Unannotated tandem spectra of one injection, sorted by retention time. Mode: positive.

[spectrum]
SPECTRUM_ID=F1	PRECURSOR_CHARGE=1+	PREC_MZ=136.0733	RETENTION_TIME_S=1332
{60.0718, 152}
{89.9449, 171}
{94.0654, 184}
{94.1082, 177}
{108.0813, 200}
{115.9401, 212}
{136.0760, 999}

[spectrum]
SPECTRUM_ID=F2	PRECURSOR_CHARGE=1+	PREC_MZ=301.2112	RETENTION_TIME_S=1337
{82.9884, 20}
{90.1107, 19}
{109.0522, 19}
{137.8186, 16}
{175.0658, 21}
{255.1568, 39}
{275.0964, 20}
{288.8716, 17}
{301.2133, 999}

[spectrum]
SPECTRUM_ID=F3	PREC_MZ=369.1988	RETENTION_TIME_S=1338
{81.0701, 22}
{90.9769, 232}
{95.0857, 36}
{109.1014, 23}
{135.1171, 45}
{147.1169, 38}
{161.1327, 37}
{175.1486, 24}
{301.2117, 999}
{327.0779, 50}

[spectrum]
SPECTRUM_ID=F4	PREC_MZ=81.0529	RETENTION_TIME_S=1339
{53.0389, 6}
{54.0422, 6}
{63.0067, 135}
{64.0145, 32}
{64.9860, 10}
{65.9937, 378}
{79.0544, 23}
{81.0530, 999}

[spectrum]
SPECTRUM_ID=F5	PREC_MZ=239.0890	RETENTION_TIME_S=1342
{57.0703, 34}
{89.0600, 59}
{90.9769, 31}
{91.0995, 28}
{92.1251, 29}
{116.9285, 31}
{170.9796, 98}
{225.0432, 35}
{239.0897, 999}

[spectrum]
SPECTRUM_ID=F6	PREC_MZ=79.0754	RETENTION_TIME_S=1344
{61.0108, 346}
{62.0187, 85}
{62.9901, 37}
{63.9979, 999}

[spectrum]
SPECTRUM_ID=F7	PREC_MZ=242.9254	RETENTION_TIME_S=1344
{106.9509, 999}
{180.0632, 347}

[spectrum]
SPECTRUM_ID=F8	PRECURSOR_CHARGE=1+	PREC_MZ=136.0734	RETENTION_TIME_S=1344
{67.9673, 174}
{75.1087, 183}
{80.8855, 191}
{103.0753, 183}
{108.0810, 227}
{109.9026, 193}
{136.0759, 999}

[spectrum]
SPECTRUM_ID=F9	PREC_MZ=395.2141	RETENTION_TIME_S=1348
{62.9820, 23}
{90.9768, 119}
{122.9247, 26}
{178.9459, 72}
{185.0426, 167}
{187.0581, 219}
{319.2237, 24}
{327.1013, 106}
{327.2273, 999}
{377.2300, 22}

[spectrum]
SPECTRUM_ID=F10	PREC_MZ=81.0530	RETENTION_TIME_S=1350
{53.0389, 6}
{54.0423, 7}
{61.0109, 7}
{63.0067, 153}
{64.0145, 40}
{64.9860, 13}
{65.9938, 445}
{79.0544, 19}
{81.0530, 999}

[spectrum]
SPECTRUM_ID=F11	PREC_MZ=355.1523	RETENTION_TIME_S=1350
{57.0702, 17}
{62.9819, 10}
{82.9451, 10}
{91.0576, 31}
{95.0858, 10}
{105.0732, 15}
{142.9388, 479}
{275.1960, 11}
{285.0094, 27}
{355.1529, 999}

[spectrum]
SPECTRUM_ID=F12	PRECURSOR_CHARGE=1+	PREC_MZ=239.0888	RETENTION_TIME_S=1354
{57.0235, 35}
{85.0888, 35}
{89.0598, 61}
{90.9770, 41}
{170.9797, 119}
{225.0432, 39}
{239.0894, 999}

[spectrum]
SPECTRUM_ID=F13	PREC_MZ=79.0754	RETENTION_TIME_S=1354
{61.0109, 339}
{62.0187, 86}
{62.9901, 36}
{63.9979, 999}

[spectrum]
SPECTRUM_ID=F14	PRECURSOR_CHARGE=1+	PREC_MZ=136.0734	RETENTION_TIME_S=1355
{61.0776, 185}
{91.0543, 305}
{136.0760, 999}

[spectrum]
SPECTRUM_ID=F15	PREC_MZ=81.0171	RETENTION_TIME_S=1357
{53.0389, 10}
{54.0423, 9}
{61.0109, 9}
{63.0067, 210}
{64.0145, 56}
{64.9859, 20}
{65.9937, 618}
{79.0542, 28}
{81.0172, 999}

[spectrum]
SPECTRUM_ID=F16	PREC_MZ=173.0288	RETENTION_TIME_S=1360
{111.0445, 19}
{116.9664, 56}
{130.9821, 99}
{144.9976, 120}
{154.9824, 10}
{155.0706, 13}
{156.9978, 59}
{159.0134, 999}
{173.0290, 279}

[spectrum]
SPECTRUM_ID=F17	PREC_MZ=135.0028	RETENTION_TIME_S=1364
{63.0309, 348}
{89.0757, 403}
{93.0700, 511}
{107.0858, 999}
{135.0031, 682}

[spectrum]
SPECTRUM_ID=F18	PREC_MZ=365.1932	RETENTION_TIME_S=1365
{98.0980, 76}
{126.0527, 135}
{185.0423, 177}
{187.1011, 78}
{203.0531, 334}
{222.1354, 73}
{240.2326, 82}
{262.2148, 95}
{307.2728, 113}
{365.1931, 999}

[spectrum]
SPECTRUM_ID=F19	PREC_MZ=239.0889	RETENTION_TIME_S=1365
{90.9769, 45}
{93.9456, 30}
{146.0792, 30}
{167.0419, 34}
{170.9796, 136}
{212.8902, 30}
{225.0434, 55}
{239.0894, 999}

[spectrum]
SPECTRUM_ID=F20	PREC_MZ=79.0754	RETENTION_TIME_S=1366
{61.0109, 349}
{62.0187, 86}
{62.9901, 36}
{63.9979, 999}

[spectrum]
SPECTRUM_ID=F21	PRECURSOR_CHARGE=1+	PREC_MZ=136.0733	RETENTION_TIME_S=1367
{121.0888, 191}
{136.0759, 999}

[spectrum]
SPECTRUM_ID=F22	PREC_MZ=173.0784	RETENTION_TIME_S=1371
{111.0443, 16}
{116.9663, 48}
{130.9821, 100}
{141.0027, 11}
{144.9977, 99}
{154.9823, 15}
{155.0707, 15}
{156.9978, 58}
{159.0134, 999}
{173.0787, 651}

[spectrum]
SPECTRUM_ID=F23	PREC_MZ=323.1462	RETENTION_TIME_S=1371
{82.9786, 24}
{181.1933, 23}
{186.9122, 41}
{186.9528, 39}
{187.8146, 24}
{220.8835, 47}
{234.8991, 36}
{264.9091, 37}
{276.8514, 26}
{323.1459, 999}

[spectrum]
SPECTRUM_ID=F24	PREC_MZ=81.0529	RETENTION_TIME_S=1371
{53.0389, 7}
{54.0422, 9}
{61.0109, 5}
{63.0067, 130}
{64.0145, 26}
{64.9859, 12}
{65.9937, 363}
{79.0543, 17}
{81.0530, 999}

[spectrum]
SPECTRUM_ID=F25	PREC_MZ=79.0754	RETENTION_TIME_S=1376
{61.0108, 339}
{62.0187, 83}
{62.9901, 36}
{63.9979, 999}

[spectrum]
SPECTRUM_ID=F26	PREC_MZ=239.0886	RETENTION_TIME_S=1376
{56.0532, 35}
{90.9768, 42}
{165.8556, 39}
{170.9797, 121}
{189.8276, 36}
{225.0616, 35}
{239.0894, 999}

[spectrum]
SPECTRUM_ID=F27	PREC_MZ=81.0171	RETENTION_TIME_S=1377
{53.0389, 9}
{54.0422, 11}
{61.0108, 11}
{63.0067, 207}
{64.0145, 45}
{64.9859, 23}
{65.9937, 602}
{79.0543, 25}
{81.0172, 999}

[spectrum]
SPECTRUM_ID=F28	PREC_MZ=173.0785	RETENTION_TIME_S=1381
{80.9454, 10}
{111.0443, 13}
{116.9664, 63}
{130.9821, 100}
{144.9978, 103}
{154.9822, 17}
{155.0707, 15}
{156.9978, 66}
{159.0134, 999}
{173.0788, 734}

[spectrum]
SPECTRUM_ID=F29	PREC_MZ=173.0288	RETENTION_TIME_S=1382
{111.0446, 16}
{116.9663, 43}
{130.9820, 96}
{141.0029, 14}
{144.9977, 102}
{155.0708, 12}
{156.9978, 71}
{159.0134, 999}
{171.0133, 12}
{173.0291, 280}

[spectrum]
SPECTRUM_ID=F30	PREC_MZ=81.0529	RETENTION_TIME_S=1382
{53.0389, 6}
{54.0422, 6}
{61.0109, 6}
{63.0067, 139}
{64.0145, 33}
{64.9859, 13}
{65.9937, 401}
{79.0544, 18}
{81.0530, 999}

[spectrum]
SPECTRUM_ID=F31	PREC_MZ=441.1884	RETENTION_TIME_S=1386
{89.9081, 51}
{105.0033, 48}
{126.1070, 46}
{171.0054, 262}
{189.0161, 111}
{218.8135, 47}
{280.0971, 47}
{315.1570, 999}
{405.4932, 50}
{441.1881, 95}

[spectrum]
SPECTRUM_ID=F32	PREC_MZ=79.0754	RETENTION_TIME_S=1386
{61.0109, 341}
{62.0187, 84}
{62.9901, 35}
{63.9979, 999}

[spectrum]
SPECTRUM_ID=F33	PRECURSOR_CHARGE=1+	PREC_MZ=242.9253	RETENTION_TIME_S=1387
{85.9524, 137}
{105.0338, 265}
{106.9509, 999}
{107.0008, 175}
{134.9646, 156}
{157.1301, 131}
{180.0633, 213}
{197.0904, 224}

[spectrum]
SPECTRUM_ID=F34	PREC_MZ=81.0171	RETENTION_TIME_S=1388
{53.0390, 11}
{54.0422, 14}
{61.0109, 11}
{63.0067, 211}
{64.0145, 53}
{64.9859, 21}
{65.9937, 609}
{79.0544, 27}
{81.0172, 999}

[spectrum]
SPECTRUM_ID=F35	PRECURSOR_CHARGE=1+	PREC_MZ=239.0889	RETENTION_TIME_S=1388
{75.0207, 45}
{89.0598, 34}
{95.0974, 37}
{102.0174, 34}
{170.9799, 157}
{202.1153, 38}
{225.0436, 34}
{239.0895, 999}

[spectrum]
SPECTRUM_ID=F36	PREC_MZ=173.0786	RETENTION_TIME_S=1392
{111.0445, 14}
{116.9664, 56}
{130.9821, 108}
{141.0032, 14}
{144.9977, 98}
{154.9821, 12}
{155.0705, 16}
{156.9978, 75}
{159.0134, 999}
{173.0787, 713}

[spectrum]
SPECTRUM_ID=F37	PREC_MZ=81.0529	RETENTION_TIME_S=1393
{53.0389, 5}
{54.0423, 7}
{63.0067, 135}
{64.0145, 33}
{64.9859, 12}
{65.9937, 382}
{79.0543, 16}
{81.0529, 999}

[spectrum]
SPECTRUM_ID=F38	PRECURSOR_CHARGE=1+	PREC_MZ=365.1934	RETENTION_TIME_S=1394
{62.9818, 90}
{81.8824, 79}
{92.1307, 67}
{185.0422, 185}
{203.0526, 434}
{242.9147, 71}
{262.2150, 114}
{300.8231, 65}
{307.2725, 146}
{365.1941, 999}

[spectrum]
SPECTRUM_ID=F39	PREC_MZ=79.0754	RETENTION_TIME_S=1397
{61.0109, 340}
{62.0187, 80}
{62.9901, 36}
{63.9979, 999}

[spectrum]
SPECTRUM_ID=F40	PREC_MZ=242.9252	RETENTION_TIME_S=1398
{80.0557, 159}
{106.9508, 999}
{142.9480, 160}
{180.0635, 285}
{192.9721, 161}
{230.1505, 173}

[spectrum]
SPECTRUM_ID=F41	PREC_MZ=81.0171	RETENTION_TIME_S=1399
{53.0389, 10}
{54.0423, 15}
{63.0067, 205}
{64.0145, 49}
{64.9859, 23}
{65.9937, 609}
{79.0543, 26}
{81.0172, 999}

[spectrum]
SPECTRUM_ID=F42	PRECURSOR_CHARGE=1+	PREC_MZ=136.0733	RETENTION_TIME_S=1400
{52.0476, 148}
{78.9707, 186}
{136.0758, 999}

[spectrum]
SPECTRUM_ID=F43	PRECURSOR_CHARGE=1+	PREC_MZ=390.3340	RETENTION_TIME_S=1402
{64.9775, 33}
{67.9628, 25}
{77.1052, 22}
{78.8802, 24}
{78.9150, 28}
{208.7672, 39}
{208.7769, 59}
{360.3240, 999}

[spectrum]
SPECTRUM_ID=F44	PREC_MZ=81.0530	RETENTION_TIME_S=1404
{53.0389, 5}
{54.0423, 7}
{63.0067, 127}
{64.0145, 24}
{64.9859, 13}
{65.9937, 359}
{79.0544, 14}
{81.0530, 999}

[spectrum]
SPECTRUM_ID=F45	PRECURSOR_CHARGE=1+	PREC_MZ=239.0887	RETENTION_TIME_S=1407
{170.9796, 133}
{207.1007, 39}
{239.0893, 999}

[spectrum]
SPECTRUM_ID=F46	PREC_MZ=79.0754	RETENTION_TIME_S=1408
{61.0108, 344}
{62.0187, 85}
{62.9901, 37}
{63.9979, 999}

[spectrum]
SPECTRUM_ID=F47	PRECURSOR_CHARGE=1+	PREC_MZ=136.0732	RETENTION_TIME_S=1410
{136.0218, 999}
{136.0619, 256}
{136.0760, 110}
{136.1124, 182}

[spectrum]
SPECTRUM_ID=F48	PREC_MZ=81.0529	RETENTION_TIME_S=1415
{53.0389, 9}
{54.0421, 10}
{61.0109, 6}
{63.0067, 129}
{64.0145, 27}
{64.9858, 16}
{65.9937, 379}
{79.0543, 33}
{81.0530, 999}

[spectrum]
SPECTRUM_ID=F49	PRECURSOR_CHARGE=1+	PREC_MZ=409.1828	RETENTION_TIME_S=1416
{83.9694, 23}
{90.9768, 187}
{143.0316, 102}
{158.9641, 29}
{199.0574, 30}
{204.9577, 31}
{210.0871, 32}
{341.1165, 38}
{350.9143, 22}
{409.1836, 999}

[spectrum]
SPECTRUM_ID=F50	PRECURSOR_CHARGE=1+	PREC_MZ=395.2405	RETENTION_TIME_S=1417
{90.9770, 42}
{122.9247, 94}
{178.9457, 181}
{185.0422, 360}
{187.0581, 459}
{319.2254, 57}
{327.1008, 53}
{327.2277, 87}
{377.2306, 63}
{395.2411, 999}

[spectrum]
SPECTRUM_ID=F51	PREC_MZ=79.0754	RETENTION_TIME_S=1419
{61.0108, 339}
{62.0187, 82}
{62.9901, 36}
{63.9979, 999}

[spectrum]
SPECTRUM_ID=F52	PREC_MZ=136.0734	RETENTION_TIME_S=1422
{113.9465, 244}
{136.0760, 999}

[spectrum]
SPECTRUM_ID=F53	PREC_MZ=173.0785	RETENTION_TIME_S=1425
{101.0602, 11}
{111.0444, 10}
{116.9664, 52}
{130.9821, 91}
{144.9978, 99}
{154.9821, 15}
{155.0707, 17}
{156.9978, 59}
{159.0134, 999}
{173.0788, 728}

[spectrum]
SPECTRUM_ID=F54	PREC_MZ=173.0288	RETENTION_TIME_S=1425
{111.0444, 15}
{116.9664, 53}
{130.9820, 87}
{144.9977, 111}
{155.0705, 14}
{156.9978, 74}
{159.0134, 999}
{171.0133, 11}
{173.0290, 263}

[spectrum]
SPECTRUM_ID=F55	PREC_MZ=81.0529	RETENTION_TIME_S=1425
{53.0389, 8}
{54.0423, 7}
{63.0067, 114}
{64.0145, 28}
{64.9859, 13}
{65.9937, 352}
{79.0543, 21}
{81.0530, 999}

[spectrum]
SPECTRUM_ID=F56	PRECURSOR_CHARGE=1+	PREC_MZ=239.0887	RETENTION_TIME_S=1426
{121.9883, 34}
{170.9791, 103}
{239.0894, 999}

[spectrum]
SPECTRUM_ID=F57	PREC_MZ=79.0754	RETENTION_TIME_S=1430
{61.0108, 337}
{62.0187, 81}
{62.9901, 36}
{63.9979, 999}

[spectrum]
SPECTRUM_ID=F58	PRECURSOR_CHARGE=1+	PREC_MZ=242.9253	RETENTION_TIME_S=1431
{62.9823, 125}
{105.0340, 163}
{106.9507, 999}

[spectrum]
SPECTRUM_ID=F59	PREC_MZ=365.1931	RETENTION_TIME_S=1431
{90.9768, 118}
{115.0956, 71}
{183.0063, 162}
{185.0422, 81}
{203.0528, 308}
{262.2143, 106}
{295.0254, 71}
{307.2725, 113}
{309.1310, 161}
{365.1936, 999}

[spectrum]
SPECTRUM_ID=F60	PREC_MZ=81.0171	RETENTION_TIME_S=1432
{53.0389, 12}
{54.0422, 14}
{63.0066, 201}
{64.0144, 42}
{64.9858, 23}
{65.9937, 584}
{79.0543, 27}
{81.0172, 999}

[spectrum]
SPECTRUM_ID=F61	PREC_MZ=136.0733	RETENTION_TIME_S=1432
{136.0218, 999}
{136.0620, 343}
{136.0755, 93}
{136.1125, 159}

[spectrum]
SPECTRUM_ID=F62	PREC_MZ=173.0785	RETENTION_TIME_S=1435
{111.0445, 12}
{116.9664, 54}
{130.9821, 91}
{144.9977, 110}
{154.9819, 12}
{156.9979, 68}
{159.0134, 999}
{173.0788, 731}

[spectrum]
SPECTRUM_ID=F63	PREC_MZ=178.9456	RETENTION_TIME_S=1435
{53.9349, 11}
{62.9819, 39}
{92.0575, 11}
{137.0119, 35}
{146.9962, 16}
{148.9353, 749}
{151.0279, 17}
{155.0227, 21}
{165.0069, 148}
{178.9459, 999}

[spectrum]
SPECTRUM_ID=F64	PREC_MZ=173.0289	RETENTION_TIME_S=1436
{80.9454, 11}
{111.0444, 12}
{116.9664, 44}
{130.9821, 99}
{141.0021, 13}
{144.9977, 92}
{155.0706, 20}
{156.9976, 68}
{159.0134, 999}
{173.0292, 230}

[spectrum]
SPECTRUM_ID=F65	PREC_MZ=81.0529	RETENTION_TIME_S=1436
{53.0389, 7}
{54.0423, 9}
{61.0109, 7}
{63.0067, 130}
{64.0145, 35}
{64.9859, 12}
{65.9937, 391}
{79.0543, 21}
{81.0530, 999}

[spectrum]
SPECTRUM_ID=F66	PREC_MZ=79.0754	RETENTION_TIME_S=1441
{61.0108, 338}
{62.0186, 83}
{62.9901, 37}
{63.9979, 999}

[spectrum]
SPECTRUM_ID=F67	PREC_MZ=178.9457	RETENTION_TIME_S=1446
{62.9819, 31}
{133.0348, 14}
{137.0119, 68}
{146.9963, 18}
{148.9353, 765}
{151.0277, 21}
{155.0226, 32}
{165.0070, 237}
{169.0381, 16}
{178.9460, 999}

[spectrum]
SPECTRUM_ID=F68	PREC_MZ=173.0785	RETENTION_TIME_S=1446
{111.0442, 14}
{116.9664, 53}
{130.9821, 85}
{141.0027, 15}
{144.9977, 107}
{154.9820, 12}
{155.0704, 13}
{156.9977, 53}
{159.0134, 999}
{173.0788, 580}

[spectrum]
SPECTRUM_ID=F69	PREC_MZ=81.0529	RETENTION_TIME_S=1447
{53.0389, 7}
{54.0423, 7}
{61.0109, 7}
{63.0067, 134}
{64.0145, 32}
{64.9859, 15}
{65.9937, 399}
{79.0544, 19}
{81.0530, 999}

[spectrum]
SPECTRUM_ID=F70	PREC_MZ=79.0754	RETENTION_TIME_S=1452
{61.0108, 337}
{62.0186, 82}
{62.9901, 36}
{63.9979, 999}

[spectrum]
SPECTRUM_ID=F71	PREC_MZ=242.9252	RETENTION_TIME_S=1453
{106.9508, 999}
{180.0633, 291}
{191.9717, 142}
{207.1785, 281}
{207.1898, 308}
{211.8247, 138}

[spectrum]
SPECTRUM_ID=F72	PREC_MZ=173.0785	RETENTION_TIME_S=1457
{111.0445, 12}
{116.9663, 46}
{127.0349, 11}
{130.9821, 87}
{141.0026, 14}
{144.9977, 118}
{155.0707, 13}
{156.9977, 48}
{159.0134, 999}
{173.0787, 516}

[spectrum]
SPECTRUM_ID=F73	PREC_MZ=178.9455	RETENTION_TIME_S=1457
{62.9820, 27}
{133.0346, 15}
{137.0119, 123}
{146.9962, 37}
{148.9353, 808}
{151.0275, 50}
{155.0226, 70}
{165.0070, 396}
{169.0384, 13}
{178.9459, 999}

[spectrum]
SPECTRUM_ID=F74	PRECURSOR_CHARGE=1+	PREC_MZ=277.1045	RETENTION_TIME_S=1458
{83.0709, 60}
{166.0337, 65}
{220.8595, 66}
{277.1040, 999}

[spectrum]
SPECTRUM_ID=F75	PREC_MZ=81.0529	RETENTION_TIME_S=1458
{53.0389, 7}
{54.0423, 8}
{61.0109, 6}
{63.0067, 136}
{64.0145, 35}
{64.9859, 15}
{65.9937, 398}
{79.0544, 19}
{81.0530, 999}

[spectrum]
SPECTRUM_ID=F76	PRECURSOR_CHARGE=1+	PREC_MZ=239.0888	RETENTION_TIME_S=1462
{60.9648, 34}
{70.9502, 35}
{90.9768, 62}
{111.8578, 37}
{143.0301, 35}
{170.9797, 138}
{211.0126, 58}
{225.0279, 45}
{239.0894, 999}

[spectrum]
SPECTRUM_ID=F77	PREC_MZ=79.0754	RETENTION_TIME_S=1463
{61.0108, 345}
{62.0187, 82}
{62.9901, 35}
{63.9979, 999}

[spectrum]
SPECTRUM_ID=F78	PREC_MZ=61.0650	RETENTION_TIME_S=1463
{61.0109, 109}
{61.0399, 47}
{61.0650, 999}
{61.0844, 436}

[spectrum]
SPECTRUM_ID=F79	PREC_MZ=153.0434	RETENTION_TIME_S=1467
{93.0217, 67}
{104.9483, 699}
{106.9639, 999}
{116.9483, 66}
{118.9639, 217}
{120.9796, 493}
{122.9588, 159}
{125.0391, 68}
{134.9588, 105}
{136.9745, 70}

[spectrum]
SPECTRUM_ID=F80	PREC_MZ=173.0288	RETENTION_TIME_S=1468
{111.0444, 11}
{116.9664, 55}
{130.9820, 98}
{144.9977, 102}
{155.0704, 15}
{156.9977, 62}
{159.0134, 999}
{173.0291, 256}

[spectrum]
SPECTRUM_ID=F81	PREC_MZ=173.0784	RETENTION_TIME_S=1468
{116.9663, 51}
{127.0349, 12}
{130.9820, 110}
{141.0027, 13}
{144.9977, 86}
{154.9821, 13}
{156.9977, 61}
{159.0133, 999}
{171.0134, 13}
{173.0787, 450}

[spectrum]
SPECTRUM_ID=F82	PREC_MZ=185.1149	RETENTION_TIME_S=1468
{67.9384, 54}
{71.9708, 58}
{72.9344, 47}
{88.9528, 106}
{129.0185, 84}
{139.0422, 105}
{185.1153, 999}

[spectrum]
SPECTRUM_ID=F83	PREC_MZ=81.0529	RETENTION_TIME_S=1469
{53.0389, 8}
{54.0422, 7}
{61.0109, 7}
{63.0067, 155}
{64.0145, 38}
{64.9860, 14}
{65.9937, 432}
{79.0543, 32}
{81.0530, 999}

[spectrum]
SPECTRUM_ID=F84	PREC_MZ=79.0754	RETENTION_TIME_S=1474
{61.0108, 343}
{62.0187, 83}
{62.9901, 36}
{63.9979, 999}

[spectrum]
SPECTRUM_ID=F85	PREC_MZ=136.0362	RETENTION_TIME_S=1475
{71.9520, 999}
{80.0286, 121}
{91.0543, 112}
{121.0890, 146}
{123.0172, 120}

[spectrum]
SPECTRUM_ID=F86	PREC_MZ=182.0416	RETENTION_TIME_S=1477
{84.9599, 999}
{85.9632, 367}
{100.1123, 74}
{102.9706, 149}
{103.9739, 54}
{116.9862, 98}
{117.9896, 64}
{134.9968, 87}
{150.0266, 67}
{164.0429, 56}

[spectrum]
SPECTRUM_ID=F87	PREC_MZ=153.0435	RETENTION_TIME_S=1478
{56.9650, 119}
{70.9806, 98}
{88.9527, 350}
{104.9483, 661}
{106.9639, 999}
{118.9639, 214}
{120.9795, 477}
{122.9588, 127}
{125.0391, 112}
{134.9588, 104}

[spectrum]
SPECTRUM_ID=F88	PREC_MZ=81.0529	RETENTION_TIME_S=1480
{53.0388, 6}
{54.0422, 7}
{61.0108, 6}
{63.0067, 148}
{64.0145, 30}
{64.9859, 19}
{65.9937, 429}
{79.0543, 19}
{81.0529, 999}

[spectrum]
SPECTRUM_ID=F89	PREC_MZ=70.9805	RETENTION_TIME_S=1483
{54.9205, 44}
{55.1766, 49}
{56.9651, 999}
{70.9806, 633}

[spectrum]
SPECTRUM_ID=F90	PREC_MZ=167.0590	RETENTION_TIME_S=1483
{56.9651, 973}
{70.9806, 999}
{74.9755, 47}
{84.9598, 411}
{88.9911, 510}
{103.0067, 92}
{107.0017, 131}
{116.9860, 50}
{121.0171, 197}
{152.9516, 76}

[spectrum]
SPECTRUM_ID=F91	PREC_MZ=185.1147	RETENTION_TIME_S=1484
{88.9527, 999}
{106.9633, 157}
{120.9790, 117}
{124.9740, 61}
{138.9896, 125}
{139.0420, 41}
{153.0053, 25}
{157.0002, 32}
{157.1016, 38}
{185.1152, 372}

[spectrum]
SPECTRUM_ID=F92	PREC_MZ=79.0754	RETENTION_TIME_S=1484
{61.0108, 346}
{62.0187, 85}
{62.9901, 36}
{63.9979, 999}

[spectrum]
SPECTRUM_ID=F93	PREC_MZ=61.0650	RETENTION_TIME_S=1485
{61.0109, 108}
{61.0399, 41}
{61.0650, 999}
{61.0843, 156}

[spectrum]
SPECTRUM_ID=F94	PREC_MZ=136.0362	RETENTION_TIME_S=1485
{51.9682, 41}
{71.9520, 999}
{84.9594, 41}
{91.0544, 64}
{95.0911, 48}
{111.9403, 41}
{119.0491, 45}

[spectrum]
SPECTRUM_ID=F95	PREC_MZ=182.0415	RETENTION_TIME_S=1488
{84.9598, 999}
{85.9632, 352}
{102.9704, 166}
{103.9739, 53}
{116.9859, 102}
{117.9896, 65}
{120.9811, 35}
{134.9966, 88}
{136.0002, 53}
{150.0270, 39}

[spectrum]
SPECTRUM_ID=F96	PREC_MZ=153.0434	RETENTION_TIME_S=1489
{56.9650, 228}
{70.9805, 270}
{88.9527, 652}
{104.9483, 718}
{106.9638, 999}
{118.9639, 195}
{120.9795, 416}
{122.9588, 102}
{125.0391, 281}
{134.9588, 100}

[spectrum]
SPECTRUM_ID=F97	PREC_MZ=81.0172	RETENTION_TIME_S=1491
{54.0422, 8}
{61.0109, 9}
{63.0066, 226}
{64.0144, 52}
{64.9858, 20}
{65.9937, 613}
{79.0543, 18}
{81.0171, 999}

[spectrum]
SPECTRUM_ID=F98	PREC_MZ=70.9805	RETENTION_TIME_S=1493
{56.4721, 30}
{56.9651, 999}
{57.9897, 32}
{58.3856, 28}
{61.8118, 29}
{70.9806, 464}

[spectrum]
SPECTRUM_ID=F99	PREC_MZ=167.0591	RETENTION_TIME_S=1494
{56.9651, 982}
{70.9806, 999}
{84.9598, 586}
{88.9911, 507}
{102.9704, 75}
{103.0067, 97}
{107.0017, 135}
{116.9861, 65}
{121.0171, 172}
{152.9516, 53}

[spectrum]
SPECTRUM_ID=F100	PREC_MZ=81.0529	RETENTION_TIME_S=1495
{54.0422, 9}
{61.0109, 9}
{63.0067, 209}
{64.0145, 48}
{64.9859, 18}
{65.9937, 602}
{79.0543, 10}
{81.0529, 999}

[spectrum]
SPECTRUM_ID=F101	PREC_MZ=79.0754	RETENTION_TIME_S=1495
{61.0108, 340}
{62.0187, 83}
{62.9901, 36}
{63.9979, 999}

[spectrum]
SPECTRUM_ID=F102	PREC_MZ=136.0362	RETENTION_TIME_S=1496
{71.9520, 999}
{75.9166, 39}
{82.0184, 39}
{89.9628, 46}
{91.0543, 47}
{109.0109, 71}

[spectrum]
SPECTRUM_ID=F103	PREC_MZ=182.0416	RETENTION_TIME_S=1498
{84.9599, 999}
{85.9632, 325}
{102.9704, 121}
{103.9738, 41}
{116.9862, 103}
{117.9894, 59}
{120.9810, 50}
{134.9965, 77}
{136.0001, 63}
{150.0268, 63}

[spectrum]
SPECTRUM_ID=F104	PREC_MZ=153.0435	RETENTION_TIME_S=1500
{56.9651, 307}
{70.9806, 344}
{88.9528, 640}
{88.9911, 146}
{104.9483, 699}
{106.9639, 999}
{118.9640, 191}
{120.9795, 389}
{125.0391, 553}
{134.9588, 95}

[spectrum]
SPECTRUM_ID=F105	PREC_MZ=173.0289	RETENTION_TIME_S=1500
{76.9280, 14}
{116.9663, 53}
{130.9820, 96}
{141.0025, 15}
{144.9977, 108}
{154.9819, 13}
{156.9978, 62}
{159.0133, 999}
{173.0290, 256}

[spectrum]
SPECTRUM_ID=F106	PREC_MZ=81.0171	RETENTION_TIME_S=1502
{54.0422, 8}
{61.0109, 10}
{63.0067, 208}
{64.0145, 51}
{64.9859, 22}
{65.9937, 599}
{79.0543, 10}
{81.0172, 999}

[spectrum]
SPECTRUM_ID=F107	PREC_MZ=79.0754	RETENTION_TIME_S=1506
{61.0108, 336}
{62.0187, 84}
{62.9901, 33}
{63.9979, 999}

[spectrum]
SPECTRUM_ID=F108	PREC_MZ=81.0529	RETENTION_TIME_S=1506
{54.0422, 8}
{61.0109, 10}
{63.0066, 266}
{64.0145, 66}
{64.9859, 25}
{65.9937, 731}
{79.0543, 14}
{81.0529, 999}

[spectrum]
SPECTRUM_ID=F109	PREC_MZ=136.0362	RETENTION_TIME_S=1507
{60.9259, 55}
{66.0916, 66}
{71.9520, 999}
{85.9629, 57}
{89.8610, 52}
{91.0544, 72}
{109.0104, 75}

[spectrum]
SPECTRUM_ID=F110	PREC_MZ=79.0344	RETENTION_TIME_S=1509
{61.0108, 343}
{62.0187, 84}
{62.9901, 35}
{63.9979, 999}

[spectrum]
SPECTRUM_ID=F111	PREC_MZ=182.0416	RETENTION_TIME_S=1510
{84.9599, 999}
{85.9632, 347}
{90.9479, 66}
{102.9705, 146}
{103.9738, 64}
{104.9635, 60}
{116.9863, 86}
{117.9894, 68}
{134.9966, 86}
{135.9998, 68}

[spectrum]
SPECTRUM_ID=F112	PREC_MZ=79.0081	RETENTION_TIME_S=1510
{61.0108, 344}
{62.0187, 81}
{62.9901, 36}
{63.9979, 999}

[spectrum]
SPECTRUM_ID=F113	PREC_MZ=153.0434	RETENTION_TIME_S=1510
{56.9650, 390}
{70.9805, 341}
{88.9527, 416}
{88.9911, 170}
{104.9483, 683}
{106.9638, 999}
{118.9639, 196}
{120.9795, 438}
{122.9588, 112}
{125.0390, 595}

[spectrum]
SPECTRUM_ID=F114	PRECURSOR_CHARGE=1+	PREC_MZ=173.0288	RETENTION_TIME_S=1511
{80.9451, 12}
{116.9663, 51}
{130.9820, 98}
{141.0024, 13}
{144.9976, 101}
{154.9820, 11}
{156.9977, 60}
{159.0132, 999}
{173.0289, 202}

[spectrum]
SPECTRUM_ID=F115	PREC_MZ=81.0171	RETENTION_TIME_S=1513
{61.0109, 9}
{63.0066, 207}
{64.0145, 49}
{64.9859, 20}
{65.9937, 609}
{79.0543, 9}
{81.0172, 999}

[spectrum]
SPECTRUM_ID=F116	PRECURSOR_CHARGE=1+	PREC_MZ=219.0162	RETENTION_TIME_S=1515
{61.0109, 25}
{116.9663, 18}
{130.9821, 68}
{141.0016, 22}
{144.9977, 281}
{159.0134, 999}
{173.0291, 245}
{176.9696, 20}
{205.0013, 29}
{219.0168, 130}

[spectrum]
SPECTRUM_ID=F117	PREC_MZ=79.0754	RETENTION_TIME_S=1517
{61.0109, 342}
{62.0187, 84}
{62.9901, 39}
{63.9979, 999}

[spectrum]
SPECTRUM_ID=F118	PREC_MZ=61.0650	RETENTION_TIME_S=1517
{61.0110, 231}
{61.0400, 109}
{61.0651, 999}
{61.0873, 7}

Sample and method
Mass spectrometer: Q Exactive HF
This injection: setting: river, Luxembourg monitoring; method: LC-HRMS Q Exactive HF, positive mode; extract: solid-phase extraction (HLB disk), acetonitrile/water 10:90; material: river surface water
Study: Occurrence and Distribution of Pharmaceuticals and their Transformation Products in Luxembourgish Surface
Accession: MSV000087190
